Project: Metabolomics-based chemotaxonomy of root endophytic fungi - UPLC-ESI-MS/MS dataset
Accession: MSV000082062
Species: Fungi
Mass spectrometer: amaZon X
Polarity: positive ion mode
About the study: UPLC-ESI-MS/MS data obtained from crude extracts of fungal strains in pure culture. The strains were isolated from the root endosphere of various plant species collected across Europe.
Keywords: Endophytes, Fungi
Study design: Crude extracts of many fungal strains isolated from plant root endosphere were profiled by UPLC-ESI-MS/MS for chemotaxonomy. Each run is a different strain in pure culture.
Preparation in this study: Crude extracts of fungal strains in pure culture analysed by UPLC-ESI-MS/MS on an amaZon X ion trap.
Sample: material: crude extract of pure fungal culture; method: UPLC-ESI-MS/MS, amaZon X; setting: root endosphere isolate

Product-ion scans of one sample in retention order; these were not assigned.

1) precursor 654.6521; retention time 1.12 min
{"moz": [210.097, 196.063, 214.145, 541.287, 527.279, 441.241, 228.110, 626.364, 427.231, 542.209, 197.159, 314.140, 627.325, 313.946, 445.317, 638.067, 528.324, 211.085, 200.059, 636.964, 442.196, 459.161], "I": [100, 67, 42, 35, 34, 33, 26, 23, 18, 10, 10, 9, 9, 8, 7, 7, 7, 6, 6, 6, 6, 5]}

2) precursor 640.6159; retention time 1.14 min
{"moz": [196.095, 214.080, 527.269, 427.200, 612.265, 528.218, 197.128, 215.100, 613.307, 314.243, 186.060, 398.893, 428.212, 611.878, 620.602, 445.087, 577.833, 499.311, 383.678, 622.175, 211.032, 621.908], "I": [100, 49, 47, 25, 15, 12, 9, 8, 6, 6, 5, 4, 3, 3, 3, 3, 3, 3, 2, 2, 2, 2]}

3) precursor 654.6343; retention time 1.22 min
{"moz": [210.111, 196.090, 214.054, 541.227, 441.248, 228.091, 527.251, 626.351, 542.222, 528.232, 427.241, 186.063, 542.029, 211.109, 629.928, 541.413, 458.990, 197.067, 593.121, 640.340, 625.925, 428.226], "I": [100, 88, 46, 41, 37, 26, 24, 20, 14, 13, 11, 11, 10, 9, 8, 8, 8, 8, 6, 6, 6, 6]}

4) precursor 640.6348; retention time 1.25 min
{"moz": [196.106, 214.077, 527.261, 427.223, 612.316, 197.101, 314.131, 186.049, 215.121, 268.068, 528.227, 428.119, 428.287, 310.039, 602.924, 611.984, 613.333, 581.688, 595.296, 620.755, 578.998, 622.379], "I": [100, 49, 45, 34, 24, 12, 9, 8, 7, 6, 5, 4, 4, 4, 4, 4, 4, 4, 3, 3, 3, 3]}

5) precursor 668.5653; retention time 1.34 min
{"moz": [210.138, 541.253, 228.100, 441.220, 214.091, 196.050, 542.310, 555.313, 640.301, 654.195, 664.398, 630.950, 632.556, 459.169, 428.959, 637.376, 229.266, 328.071, 634.051, 642.436, 211.108, 329.122], "I": [100, 40, 39, 28, 24, 21, 14, 14, 12, 10, 7, 7, 7, 6, 6, 6, 6, 6, 6, 6, 6, 6]}

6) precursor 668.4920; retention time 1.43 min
{"moz": [210.174, 541.314, 228.125, 214.051, 441.166, 196.126, 211.120, 542.283, 650.087, 633.616, 429.028, 376.959, 530.773, 612.730, 640.417, 580.116, 556.212, 555.371, 553.281, 555.180, 385.054, 603.860], "I": [100, 47, 43, 22, 18, 13, 12, 9, 9, 9, 8, 7, 7, 7, 6, 6, 6, 5, 5, 5, 5, 5]}

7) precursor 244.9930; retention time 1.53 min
{"moz": [120.073, 217.103, 224.961, 228.193, 197.072, 187.193, 161.088, 226.178, 200.962, 101.959, 117.116, 172.022, 227.018, 188.084, 244.990, 131.021, 175.178, 192.998, 116.085, 213.835, 153.022, 146.990], "I": [100, 56, 36, 23, 23, 16, 15, 14, 14, 13, 13, 12, 11, 10, 8, 8, 6, 6, 6, 6, 5, 5]}

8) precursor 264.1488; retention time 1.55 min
{"moz": [207.049, 247.044, 245.084, 149.973, 246.045, 202.058, 161.084, 137.076, 203.112, 245.307, 247.259, 220.048, 255.959, 232.991, 248.209, 137.866, 259.182, 244.117, 217.198, 230.931, 235.098, 134.991], "I": [100, 35, 35, 17, 15, 13, 11, 10, 10, 10, 9, 7, 7, 6, 6, 6, 4, 4, 4, 4, 4, 4]}

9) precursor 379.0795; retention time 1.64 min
{"moz": [253.130, 159.098, 171.136, 309.203, 157.056, 296.178, 293.203, 319.991, 334.077, 199.221, 251.034, 183.049, 239.199, 360.874, 243.298, 334.973, 279.022, 356.095, 177.203, 361.292, 282.865, 278.073], "I": [100, 70, 49, 38, 37, 23, 22, 22, 21, 19, 19, 18, 17, 17, 16, 15, 15, 15, 14, 14, 14, 14]}

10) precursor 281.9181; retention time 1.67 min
{"moz": [180.022, 247.215, 265.185, 263.140, 165.114, 245.131, 181.011, 264.220, 149.093, 135.137, 182.079, 163.150, 142.178, 196.001, 177.026, 150.016, 230.018, 179.115, 208.993, 168.028, 205.033, 191.223], "I": [100, 64, 39, 18, 17, 17, 17, 15, 13, 12, 12, 10, 10, 10, 9, 9, 8, 7, 7, 7, 7, 6]}

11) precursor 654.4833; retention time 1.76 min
{"moz": [196.079, 210.084, 541.213, 228.177, 214.044, 441.242, 527.220, 197.038, 210.198, 314.143, 626.187, 539.710, 640.345, 528.176, 211.126, 635.889, 636.747, 576.241, 542.326, 427.202, 591.824, 643.960], "I": [100, 89, 60, 50, 39, 27, 27, 16, 13, 12, 11, 11, 10, 9, 8, 8, 8, 8, 8, 7, 7, 7]}

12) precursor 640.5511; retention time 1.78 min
{"moz": [196.103, 214.085, 427.212, 527.286, 612.252, 314.139, 428.289, 528.197, 215.121, 214.243, 575.728, 622.754, 603.139, 577.927, 197.210, 196.964, 578.117, 186.070, 310.146, 426.838, 579.028, 626.961], "I": [100, 44, 37, 30, 21, 13, 13, 12, 10, 8, 8, 8, 8, 7, 7, 7, 7, 6, 6, 6, 6, 5]}

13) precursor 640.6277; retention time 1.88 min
{"moz": [196.127, 214.076, 527.251, 427.221, 612.293, 399.140, 577.702, 197.151, 528.277, 445.197, 215.126, 414.938, 428.314, 314.083, 623.782, 613.326, 604.566, 565.210, 578.010, 611.742, 186.093, 621.810], "I": [100, 50, 47, 30, 17, 10, 9, 9, 9, 7, 7, 6, 6, 6, 5, 5, 5, 5, 5, 5, 4, 4]}

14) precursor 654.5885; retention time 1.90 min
{"moz": [196.088, 210.125, 214.065, 527.275, 626.341, 441.193, 541.258, 211.058, 228.090, 542.243, 427.195, 620.109, 593.006, 197.113, 215.123, 590.980, 608.571, 636.961, 314.148, 496.773, 200.173, 442.281], "I": [100, 75, 40, 29, 24, 24, 22, 15, 14, 11, 11, 8, 7, 7, 7, 7, 7, 6, 6, 6, 6, 6]}

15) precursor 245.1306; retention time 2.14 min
{"moz": [120.083, 217.069, 234.867, 227.139, 123.092, 186.237, 185.990, 188.990, 172.990, 226.084, 185.004, 225.048, 186.990, 187.191, 144.047, 197.991, 197.053, 231.053, 134.994, 174.052, 203.084, 199.057], "I": [100, 68, 19, 18, 13, 13, 11, 10, 10, 8, 8, 8, 6, 6, 6, 5, 5, 5, 5, 4, 4, 4]}

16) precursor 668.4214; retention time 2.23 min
{"moz": [459.010, 210.074, 228.063, 541.179, 632.915, 441.200, 428.325, 650.924, 200.127, 415.068, 196.111, 555.267, 648.961, 630.880, 511.890, 328.168, 631.757, 456.954, 211.077, 428.756, 631.982, 390.992], "I": [100, 75, 29, 28, 19, 15, 12, 11, 11, 10, 10, 10, 9, 9, 9, 9, 8, 8, 8, 8, 7, 7]}

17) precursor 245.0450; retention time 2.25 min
{"moz": [217.073, 120.066, 186.230, 226.080, 201.237, 147.025, 135.025, 199.063, 121.074, 143.996, 224.988, 187.053, 204.147, 153.991, 196.991, 176.991, 229.147, 173.026, 227.151, 164.116, 236.053, 215.118], "I": [100, 71, 35, 29, 21, 15, 13, 12, 12, 11, 9, 8, 8, 8, 7, 7, 7, 7, 5, 5, 4, 3]}

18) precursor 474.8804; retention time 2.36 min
{"moz": [456.974, 412.006, 412.990, 455.981, 368.022, 385.996, 430.965, 429.960, 432.974, 389.015, 414.981, 414.018, 457.956, 438.976, 368.992, 386.982, 433.982, 324.974, 454.990, 440.041, 437.999, 431.913], "I": [100, 78, 69, 64, 31, 29, 28, 28, 28, 21, 21, 21, 19, 18, 11, 8, 7, 6, 6, 6, 5, 5]}

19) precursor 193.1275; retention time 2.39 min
{"moz": [165.046], "I": [100]}

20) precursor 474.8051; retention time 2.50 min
{"moz": [456.980, 411.986, 455.964, 413.012, 367.993, 430.028, 386.019, 388.994, 431.024, 457.960, 432.927, 414.950, 413.967, 439.009, 454.966, 386.959, 393.991, 432.043, 437.902, 370.996, 439.983, 368.967], "I": [100, 89, 62, 61, 45, 32, 29, 23, 22, 20, 18, 18, 14, 14, 13, 10, 8, 7, 7, 6, 6, 4]}

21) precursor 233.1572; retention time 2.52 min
{"moz": [190.952, 215.075, 213.046, 181.022, 216.022, 204.934, 188.991, 217.033, 188.022, 209.058, 176.993, 141.048, 187.147, 157.959, 131.053, 209.992, 157.084, 146.995, 185.053, 230.894, 181.928, 200.866], "I": [100, 24, 14, 14, 12, 12, 12, 12, 10, 10, 9, 9, 9, 8, 8, 7, 6, 6, 6, 5, 5, 5]}

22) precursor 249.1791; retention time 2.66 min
{"moz": [230.941, 229.940, 229.011, 219.112, 120.111, 149.084, 221.018, 150.960, 135.084, 219.976, 210.960, 235.967, 145.960, 179.053], "I": [100, 11, 10, 7, 5, 5, 5, 4, 4, 3, 2, 2, 2, 2]}

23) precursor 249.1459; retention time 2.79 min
{"moz": [230.982, 229.007, 201.163, 230.078, 224.874, 245.240, 119.928, 219.024, 125.022, 232.959, 203.052, 188.959, 187.022, 175.022, 196.896, 234.147, 226.865, 182.991, 204.834, 173.178], "I": [100, 20, 9, 9, 7, 7, 6, 5, 5, 5, 5, 4, 4, 4, 4, 3, 3, 3, 3, 2]}

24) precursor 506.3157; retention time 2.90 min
{"moz": [461.940, 488.907, 487.926, 486.987, 462.936, 470.961, 444.961, 443.993, 490.086, 463.909, 489.295, 471.927, 469.977, 377.177, 459.035, 459.949, 279.147, 460.892, 418.041, 464.083, 284.092, 411.367], "I": [100, 30, 30, 30, 21, 20, 11, 11, 11, 9, 6, 6, 5, 3, 3, 3, 3, 3, 3, 2, 2, 2]}

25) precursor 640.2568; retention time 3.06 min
{"moz": [196.093, 214.069, 527.205, 427.201, 528.227, 576.954, 197.076, 621.398, 428.188, 622.254, 314.095, 612.289, 623.875, 413.010, 591.491, 240.945, 616.709, 245.044, 578.199, 594.849, 604.096, 568.429], "I": [100, 46, 34, 25, 14, 14, 13, 10, 9, 9, 8, 7, 7, 7, 6, 6, 5, 5, 5, 5, 5, 5]}

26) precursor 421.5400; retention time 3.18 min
{"moz": [195.019, 211.019, 403.064, 385.041, 196.004, 193.010, 404.107, 179.943, 212.059, 386.065, 405.002, 367.034], "I": [100, 40, 27, 18, 11, 10, 6, 5, 5, 4, 3, 3]}

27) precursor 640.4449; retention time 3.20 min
{"moz": [196.107, 214.134, 427.216, 527.213, 612.273, 445.228, 528.329, 632.091, 603.991, 197.111, 516.978, 623.043, 602.979, 594.010, 589.459, 210.130, 614.273, 328.274, 630.428, 579.016, 527.302, 594.899], "I": [100, 78, 48, 44, 19, 17, 14, 11, 10, 10, 10, 9, 9, 8, 8, 8, 7, 7, 7, 6, 6, 6]}

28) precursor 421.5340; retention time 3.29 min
{"moz": [194.996, 210.997, 403.048, 385.019, 193.019, 249.035, 195.991, 404.024, 211.990, 209.032, 357.048, 180.041, 387.034, 402.102, 236.976, 385.987, 219.045, 153.090, 375.143, 177.050, 339.070, 165.037], "I": [100, 47, 43, 20, 13, 12, 10, 7, 6, 5, 4, 4, 4, 4, 4, 3, 3, 3, 3, 2, 2, 2]}

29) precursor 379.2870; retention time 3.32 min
{"moz": [250.065, 253.130, 159.072, 360.061, 309.219, 360.994, 170.975, 357.931, 225.157, 157.105, 185.101, 144.992, 334.005, 195.114, 131.114, 355.878, 333.189, 315.005, 292.995, 295.209, 332.946, 197.939], "I": [100, 90, 87, 81, 57, 56, 50, 42, 38, 35, 30, 28, 27, 26, 25, 24, 24, 23, 23, 22, 21, 21]}

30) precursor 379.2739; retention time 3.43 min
{"moz": [264.040, 253.191, 295.220, 360.009, 171.159, 159.038, 360.966, 156.979, 334.171, 309.301, 197.043, 147.139, 246.116, 361.162, 318.929, 129.008, 281.083, 188.147, 221.996, 307.158, 297.117, 299.348], "I": [100, 77, 74, 70, 59, 56, 41, 41, 38, 32, 31, 29, 28, 27, 26, 25, 24, 21, 21, 21, 20, 20]}

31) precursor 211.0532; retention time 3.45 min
{"moz": [192.976, 160.928, 164.952, 194.865, 169.084, 192.148, 191.155, 191.878, 175.147, 181.080, 139.147, 167.115, 208.959], "I": [100, 8, 7, 7, 7, 5, 5, 4, 3, 3, 2, 2, 2]}

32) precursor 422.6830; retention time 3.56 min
{"moz": [195.032, 211.007, 403.061, 385.048, 404.018, 196.073, 193.013, 212.036, 405.023, 179.980, 357.005, 236.970, 374.949, 339.054, 357.941, 386.057], "I": [100, 47, 45, 16, 12, 11, 10, 6, 6, 4, 3, 3, 3, 2, 2, 2]}

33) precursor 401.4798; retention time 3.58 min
{"moz": [133.087, 195.075, 208.999, 383.031, 145.063, 357.134, 295.099, 251.052, 177.054, 313.145, 385.020, 207.048, 188.992, 215.060, 239.097, 382.086, 384.322, 383.997, 373.047, 339.194, 269.086, 221.074], "I": [100, 96, 88, 73, 64, 63, 62, 51, 47, 42, 32, 30, 29, 27, 23, 13, 12, 11, 11, 10, 9, 8]}

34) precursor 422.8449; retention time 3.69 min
{"moz": [195.003, 403.045, 211.009, 404.026, 196.013, 385.028, 379.143, 193.017, 213.041, 209.041, 386.065, 152.983, 212.013, 237.006, 361.122, 357.013, 287.147, 414.397, 404.325, 404.974, 235.041, 309.272], "I": [100, 82, 78, 16, 15, 12, 11, 7, 6, 6, 5, 5, 5, 4, 4, 3, 3, 3, 3, 3, 3, 3]}

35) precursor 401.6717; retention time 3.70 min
{"moz": [209.002, 195.000, 133.065, 313.140, 357.156, 145.069, 177.053, 383.089, 189.036, 385.060, 295.080, 215.068, 163.070, 251.053, 239.128, 207.033, 339.080, 233.053, 251.203, 208.001, 361.037, 314.102], "I": [100, 69, 36, 33, 21, 18, 18, 16, 16, 13, 13, 10, 9, 9, 8, 8, 6, 4, 4, 4, 3, 3]}

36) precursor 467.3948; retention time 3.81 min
{"moz": [423.089, 379.191, 448.212, 449.106, 423.272, 380.066, 424.021, 263.053, 361.176, 349.053, 451.022, 425.154, 335.099, 286.116, 273.186, 434.710, 420.898, 173.116, 381.022, 352.084, 419.960, 411.401], "I": [100, 43, 39, 37, 32, 30, 29, 29, 25, 16, 16, 16, 16, 15, 14, 14, 14, 12, 12, 11, 11, 11]}

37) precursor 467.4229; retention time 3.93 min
{"moz": [423.160, 449.230, 405.117, 214.053, 379.181, 423.911, 448.079, 409.053, 256.303, 432.053, 361.115, 406.959, 421.460, 249.053, 423.380, 380.022, 221.928, 269.970, 173.053, 421.960, 317.116, 255.053], "I": [100, 30, 26, 24, 22, 20, 16, 16, 14, 14, 12, 12, 11, 11, 11, 11, 10, 9, 9, 8, 8, 7]}

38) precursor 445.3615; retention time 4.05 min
{"moz": [133.090, 177.021, 339.130, 239.085, 357.142, 295.095, 215.081, 251.078, 427.058, 401.227, 426.085, 145.026, 189.051, 195.082, 221.092, 207.059, 259.165, 233.043, 188.807, 283.095, 429.166, 402.139], "I": [100, 73, 68, 63, 63, 61, 48, 47, 46, 45, 31, 31, 28, 28, 19, 18, 17, 17, 15, 12, 11, 10]}

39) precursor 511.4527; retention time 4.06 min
{"moz": [491.241, 467.200, 490.246, 423.191, 492.293, 493.201, 489.216, 468.236, 361.184, 379.207, 449.136, 404.853, 476.058, 458.868, 405.181, 257.205, 505.148, 171.053, 235.017, 300.897, 469.130, 273.055], "I": [100, 46, 31, 27, 24, 20, 19, 13, 12, 9, 9, 6, 6, 5, 5, 5, 5, 5, 4, 4, 4, 4]}

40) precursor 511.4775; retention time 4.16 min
{"moz": [467.201, 379.085, 300.116, 423.190, 318.084, 282.866, 449.208, 257.022, 405.246, 303.210, 390.928, 493.991, 361.220, 477.928, 493.050, 185.147, 165.052, 335.178, 474.928, 243.036, 424.180, 406.115], "I": [100, 34, 31, 28, 26, 21, 18, 17, 15, 15, 13, 12, 11, 9, 8, 8, 6, 6, 6, 5, 4, 3]}

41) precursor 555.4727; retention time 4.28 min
{"moz": [511.226, 536.297, 512.282, 467.269, 493.179, 449.211, 257.116, 261.147, 361.070, 537.184, 521.991, 421.116, 423.168, 287.024, 386.053, 535.928, 362.116, 543.178, 345.022, 243.116, 379.147, 495.182], "I": [100, 40, 35, 26, 22, 21, 16, 15, 14, 14, 12, 12, 11, 11, 10, 10, 9, 8, 8, 8, 7, 6]}

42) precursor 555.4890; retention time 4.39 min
{"moz": [511.218, 537.073, 512.226, 423.175, 536.003, 507.022, 361.092, 495.147, 434.959, 494.178, 379.085, 216.959, 336.960, 370.897, 449.358, 471.835, 538.903, 476.053, 450.265, 193.085, 301.276, 351.147], "I": [100, 61, 59, 52, 41, 33, 33, 28, 28, 26, 22, 22, 21, 19, 18, 17, 16, 15, 15, 14, 14, 14]}

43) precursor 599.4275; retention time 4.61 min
{"moz": [581.046, 555.228, 580.068, 404.104, 348.142, 468.174, 385.926, 478.022, 403.022, 389.017, 556.255, 423.233, 567.002, 449.150, 474.241, 537.616, 405.117, 374.149, 388.065, 566.037, 303.045, 494.169], "I": [100, 81, 49, 40, 36, 31, 30, 29, 28, 28, 27, 27, 27, 27, 23, 23, 21, 19, 19, 19, 18, 18]}

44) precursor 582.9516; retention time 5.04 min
{"moz": [371.019, 355.019, 372.032, 564.977, 193.001, 389.017, 194.986, 353.050, 386.994, 563.020, 403.031, 566.041, 327.072, 564.069, 211.051, 343.051, 325.000, 546.998, 373.010, 354.073, 387.962, 565.724], "I": [100, 17, 17, 11, 10, 9, 9, 8, 6, 5, 4, 4, 4, 3, 3, 3, 3, 2, 2, 2, 2, 2]}

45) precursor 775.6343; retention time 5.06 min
{"moz": [757.078, 756.033, 758.065, 738.963, 535.046, 740.083, 562.912, 545.019, 756.425, 565.030, 371.008, 563.989, 731.377, 581.055, 505.031, 383.052, 563.103, 712.976, 441.097, 715.007, 566.126, 368.077], "I": [100, 38, 34, 27, 25, 23, 22, 20, 19, 18, 17, 17, 16, 14, 14, 14, 13, 12, 11, 11, 10, 9]}

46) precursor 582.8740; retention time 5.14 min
{"moz": [371.022, 562.984, 355.048, 564.975, 372.039, 521.060, 387.048, 195.054, 343.025, 193.017, 353.042, 327.051, 566.050, 522.054, 563.915, 389.008, 373.043, 547.122, 403.047, 324.995, 313.011, 356.038], "I": [100, 24, 23, 21, 20, 20, 14, 14, 14, 12, 11, 7, 6, 6, 6, 6, 5, 5, 5, 5, 5, 5]}

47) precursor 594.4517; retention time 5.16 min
{"moz": [577.198, 578.237, 369.072, 385.105, 559.037, 576.140, 208.996, 575.113, 387.027, 535.035, 324.014, 401.110, 551.021, 559.978, 532.998, 345.040, 548.999, 370.092, 511.229, 489.197], "I": [100, 22, 13, 8, 7, 6, 6, 6, 5, 5, 5, 4, 4, 3, 3, 3, 3, 2, 2, 2]}

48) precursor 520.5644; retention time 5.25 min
{"moz": [503.131, 162.009, 502.070, 501.082, 475.121, 504.109, 490.222, 485.143, 459.101, 216.041, 483.081, 479.120, 163.082, 491.226, 488.078, 476.109, 486.123, 489.228, 432.057, 217.015, 461.016, 458.023], "I": [100, 54, 52, 35, 26, 25, 23, 16, 15, 15, 13, 13, 12, 12, 11, 10, 10, 9, 8, 8, 7, 7]}

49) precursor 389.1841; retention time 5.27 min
{"moz": [194.981, 371.011, 347.026, 345.065, 346.034, 371.962, 329.024, 194.025, 196.038, 343.095, 370.056, 369.021, 209.042, 347.980, 329.998, 325.028, 352.993, 372.107, 319.055, 373.040, 317.155, 274.989], "I": [100, 51, 42, 22, 11, 10, 10, 9, 8, 8, 6, 6, 5, 5, 4, 4, 4, 4, 3, 3, 3, 2]}

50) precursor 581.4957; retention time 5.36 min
{"moz": [355.038, 562.982, 343.028, 386.990, 297.007, 195.019, 356.027, 313.014, 563.981, 371.045, 325.029, 521.100, 344.041, 331.100, 327.104, 359.008, 565.002, 341.040, 562.112, 314.997, 369.007, 522.035], "I": [100, 86, 46, 42, 24, 20, 20, 19, 18, 18, 15, 15, 9, 8, 8, 7, 7, 7, 7, 7, 5, 5]}

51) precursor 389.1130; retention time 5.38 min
{"moz": [345.065, 369.058, 371.052, 370.033, 355.051, 195.004, 346.053, 347.048, 372.053, 343.009, 309.039, 356.025, 313.030, 327.015, 341.089, 357.037, 344.031, 359.004, 329.024, 351.047, 328.009, 337.045], "I": [100, 89, 75, 38, 36, 30, 22, 20, 17, 12, 12, 11, 11, 10, 10, 10, 9, 8, 8, 7, 7, 7]}

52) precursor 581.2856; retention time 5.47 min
{"moz": [562.988, 355.043, 343.024, 387.018, 563.992, 370.996, 297.038, 356.084, 521.061, 195.014, 325.050, 341.104, 545.029, 562.029, 537.102, 359.085, 386.056, 264.942, 369.006, 385.053, 313.026, 565.056], "I": [100, 74, 42, 30, 24, 21, 20, 20, 18, 16, 14, 11, 10, 10, 8, 7, 7, 6, 6, 6, 6, 6]}

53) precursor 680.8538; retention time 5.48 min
{"moz": [648.211, 504.184, 665.304, 649.208, 505.244, 324.027, 365.107, 383.128, 663.017, 650.169, 292.025, 662.083, 347.107, 664.038, 277.109, 425.059, 201.996, 661.004, 384.198, 664.930, 483.954, 400.178], "I": [100, 92, 87, 45, 31, 25, 22, 21, 11, 11, 9, 7, 7, 6, 6, 6, 6, 5, 5, 5, 5, 5]}

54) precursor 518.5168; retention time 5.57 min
{"moz": [162.017, 500.187, 163.058, 215.991, 501.193, 474.273, 490.159, 499.015, 487.120, 434.109, 443.122, 482.273, 502.159, 371.179, 189.063, 491.229], "I": [100, 14, 14, 10, 8, 8, 4, 4, 4, 3, 3, 3, 3, 2, 2, 2]}

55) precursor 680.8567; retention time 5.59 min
{"moz": [665.283, 648.223, 661.148, 662.057, 663.012, 504.146, 427.026, 425.049, 505.149, 649.196, 664.027, 577.925, 210.093, 576.957, 650.130, 442.983, 577.264, 383.165, 456.100, 327.083, 645.186, 454.068], "I": [100, 22, 19, 19, 15, 13, 11, 10, 7, 6, 6, 6, 5, 5, 5, 5, 5, 5, 4, 4, 4, 4]}

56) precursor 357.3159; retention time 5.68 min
{"moz": [235.102, 189.113, 217.085, 339.063, 171.129, 297.078, 311.034, 236.115, 131.089, 253.051, 147.065, 175.050, 199.077, 157.091, 321.087, 293.086, 218.085, 207.099, 340.083, 190.116, 172.116, 133.069], "I": [100, 54, 51, 25, 21, 14, 13, 10, 8, 8, 8, 8, 8, 7, 6, 6, 6, 6, 6, 5, 5, 4]}

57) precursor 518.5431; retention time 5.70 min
{"moz": [162.013, 501.003, 500.187, 502.175, 498.986, 499.139, 475.171, 216.020, 162.970, 474.167, 474.930, 387.055, 473.143, 503.189, 429.032, 483.424, 497.992, 488.067, 368.046, 487.107, 409.087, 369.101], "I": [100, 55, 42, 33, 23, 15, 14, 14, 13, 13, 12, 12, 11, 11, 11, 10, 9, 8, 8, 8, 8, 8]}

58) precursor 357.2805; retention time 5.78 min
{"moz": [235.077, 189.090, 217.085, 171.087, 339.043, 311.049, 297.047, 293.069, 236.081, 199.056, 207.102, 147.110, 131.080, 157.088, 161.099, 328.114, 175.012, 133.019, 320.976, 177.104, 129.092, 253.127], "I": [100, 42, 41, 27, 26, 16, 14, 12, 11, 8, 8, 7, 7, 7, 6, 5, 5, 5, 5, 5, 4, 4]}

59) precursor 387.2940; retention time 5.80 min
{"moz": [345.051, 369.043, 346.048, 344.043, 359.078, 327.060, 370.054, 341.097, 299.066, 343.054, 191.073, 351.047, 195.038, 317.027, 355.073, 205.036, 309.042, 294.985, 325.076, 323.036, 371.051, 357.061], "I": [100, 69, 22, 22, 20, 19, 17, 17, 15, 14, 14, 11, 10, 10, 7, 6, 6, 6, 6, 5, 5, 5]}

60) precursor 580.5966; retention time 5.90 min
{"moz": [521.052, 535.025, 561.007, 563.038, 522.069, 517.092, 562.040, 501.034, 536.030, 518.049, 387.055, 329.026, 475.090, 502.022, 371.041, 489.106, 503.061, 355.015, 518.999, 543.029, 385.103, 564.067], "I": [100, 51, 45, 34, 24, 16, 14, 13, 11, 11, 11, 9, 9, 8, 8, 8, 7, 7, 7, 7, 6, 6]}
